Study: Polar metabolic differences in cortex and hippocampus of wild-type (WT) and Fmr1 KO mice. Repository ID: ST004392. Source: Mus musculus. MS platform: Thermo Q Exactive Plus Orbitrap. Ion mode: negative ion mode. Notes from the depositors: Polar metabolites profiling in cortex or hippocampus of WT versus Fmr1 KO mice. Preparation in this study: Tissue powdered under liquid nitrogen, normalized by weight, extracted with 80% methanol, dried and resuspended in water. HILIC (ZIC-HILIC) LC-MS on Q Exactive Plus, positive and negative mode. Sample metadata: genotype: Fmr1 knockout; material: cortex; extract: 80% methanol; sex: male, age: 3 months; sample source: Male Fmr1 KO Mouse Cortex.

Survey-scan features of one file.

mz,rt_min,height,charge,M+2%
750.501,1.59,1.5e5,2,-
738.503,1.59,1.4e5,2,-
257.240,1.59,1.1e5,1,-
198.078,1.59,9.6e4,-,-
216.089,1.59,7.2e4,-,-
725.998,1.59,7.2e4,2,-
103.501,1.59,6.9e4,-,-
116.024,1.59,6.2e4,-,-
173.046,1.59,5.9e4,-,-
337.206,1.59,5.9e4,1,-
362.237,1.59,5.6e4,1,-
210.078,1.59,5.4e4,-,-
119.024,1.59,5.3e4,-,-
164.046,1.59,5.1e4,-,-
158.046,1.59,4.9e4,-,-
958.517,1.59,4.5e4,2,-
165.077,1.59,4.2e4,-,-
283.248,1.59,3.1e4,-,-
482.255,1.60,2.7e5,2,-
644.503,1.60,4.1e4,-,-
102.111,1.62,3.1e5,-,-
930.486,1.62,1.8e5,2,-
253.217,1.62,1.6e5,1,29
524.300,1.62,1.1e5,-,-
321.174,1.62,9.1e4,1,-
924.483,1.62,7.1e4,2,-
307.159,1.62,7.1e4,-,-
229.373,1.62,6.9e4,-,-
229.498,1.62,6.9e4,-,-
337.133,1.62,6.6e4,1,-
509.289,1.62,5.4e4,1,-
103.613,1.62,4.8e4,-,-
229.623,1.62,4.1e4,-,-
468.239,1.62,3.8e4,-,-
295.228,1.62,3.8e4,-,-
310.178,1.62,3.7e4,-,-
610.645,1.62,3.6e4,-,-
522.739,1.62,7.3e4,2,-
299.259,1.62,6.1e4,-,-
531.273,1.62,4.0e4,1,-
